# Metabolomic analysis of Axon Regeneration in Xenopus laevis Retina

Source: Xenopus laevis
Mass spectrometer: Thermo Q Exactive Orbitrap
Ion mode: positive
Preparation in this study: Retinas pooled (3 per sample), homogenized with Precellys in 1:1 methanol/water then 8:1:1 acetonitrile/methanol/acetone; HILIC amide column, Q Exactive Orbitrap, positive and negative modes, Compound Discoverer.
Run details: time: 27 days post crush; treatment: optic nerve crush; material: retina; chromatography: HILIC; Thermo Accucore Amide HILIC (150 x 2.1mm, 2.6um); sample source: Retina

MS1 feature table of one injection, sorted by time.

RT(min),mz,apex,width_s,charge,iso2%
1.98,550.271,5.2e5,4,1,-
1.98,328.232,5.1e5,4,-,-
1.98,155.154,5.0e5,4,-,-
1.98,421.316,5.0e5,4,1,-
1.98,233.078,5.0e5,4,-,-
1.98,308.243,5.0e5,4,-,-
1.98,313.198,4.9e5,4,-,-
1.98,460.268,4.9e5,4,1,-
1.98,365.157,4.8e5,4,1,-
1.98,330.227,4.6e5,4,1,-
1.98,387.086,4.6e5,4,1,-
1.98,326.378,4.6e5,4,1,-
1.98,708.488,4.6e5,4,1,-
1.98,79.990,4.5e5,4,-,-
1.98,186.149,4.5e5,4,-,-
1.98,340.393,4.4e5,4,1,-
1.98,608.384,4.4e5,4,1,-
1.98,239.148,4.4e5,4,-,-
1.98,155.144,4.3e5,4,-,-
1.98,119.118,4.3e5,4,-,-
1.98,296.243,4.2e5,4,-,-
1.98,268.211,4.1e5,4,-,-
1.98,527.311,4.1e5,4,1,-
1.98,298.346,4.1e5,4,1,-
1.98,437.235,4.1e5,4,-,-
1.98,402.357,4.1e5,4,-,-
1.98,409.183,4.0e5,4,-,-
1.98,158.154,3.9e5,4,-,-
1.98,369.383,3.8e5,4,1,-
1.98,310.222,3.8e5,4,-,-
1.98,224.175,3.8e5,4,-,-
1.98,453.209,3.7e5,4,-,-
1.98,330.199,3.7e5,4,-,-
1.98,180.059,3.7e5,4,-,-
1.98,85.077,3.7e5,4,-,-
1.98,278.067,3.7e5,4,2,-
1.98,303.120,3.7e5,4,-,-
1.98,173.107,3.7e5,4,-,-
1.98,226.951,3.6e5,4,-,-
1.98,348.325,3.6e5,4,1,28
1.98,428.373,3.5e5,4,-,-
1.98,481.261,3.5e5,4,1,-
1.98,597.339,3.5e5,4,1,-
1.98,393.285,3.4e5,4,-,-
1.98,342.336,3.4e5,4,-,-
1.98,250.201,3.4e5,4,-,-
1.98,497.235,3.4e5,4,-,-
1.98,495.090,3.4e5,4,1,-
1.98,228.101,3.4e5,4,-,-
1.98,114.128,3.3e5,4,-,-
1.98,312.289,3.3e5,4,-,-
1.98,493.313,3.3e5,4,-,-
1.98,286.310,3.3e5,4,-,-
1.98,270.315,3.2e5,4,-,-
1.98,430.243,3.2e5,4,1,41
1.98,228.268,3.2e5,4,-,-
1.98,641.365,3.2e5,4,1,-
1.98,541.261,3.0e5,4,-,-
1.98,405.052,3.0e5,4,-,-
1.98,473.264,3.0e5,4,1,-
1.98,440.409,3.0e5,4,-,-
1.98,156.042,3.0e5,4,-,-
1.98,197.165,2.9e5,4,-,-
1.98,270.279,2.9e5,5,-,-
1.98,114.105,2.9e5,4,-,-
1.98,326.253,2.9e5,4,-,-
1.98,318.279,2.8e5,4,-,-
1.98,525.287,2.8e5,4,1,-
1.98,222.170,2.8e5,4,-,-
1.98,594.297,2.7e5,4,1,-
1.98,537.339,2.7e5,4,-,-
1.98,553.313,2.7e5,4,1,-
1.98,557.178,2.7e5,4,-,-
1.98,585.287,2.6e5,4,-,-
1.98,255.156,2.6e5,5,-,-
1.98,752.514,2.6e5,4,1,-
1.98,685.391,2.6e5,4,-,-
1.98,581.365,2.6e5,4,1,-
1.98,342.101,2.5e5,6,-,-
1.98,729.417,2.5e5,4,-,-
1.98,150.128,2.5e5,4,-,-
1.98,196.144,2.5e5,4,-,-
1.98,165.138,2.5e5,4,-,-
1.98,482.404,2.5e5,4,-,-
1.98,388.393,2.4e5,4,-,-
1.98,129.139,2.4e5,5,-,-
1.98,408.244,2.3e5,4,-,-
1.98,512.415,2.3e5,4,-,-
1.98,140.068,2.3e5,4,-,-
1.98,174.149,2.3e5,5,-,-
1.98,453.166,2.3e5,4,-,-
1.98,123.079,2.2e5,4,-,-
1.98,449.348,2.2e5,4,-,-
1.98,81.045,2.2e5,4,-,-
1.98,144.138,2.2e5,5,-,-
1.98,429.371,2.2e5,4,-,-
1.98,526.430,2.2e5,4,1,-
1.98,403.193,2.2e5,4,-,-
1.98,95.061,2.2e5,4,-,-
1.98,277.077,2.2e5,4,-,-
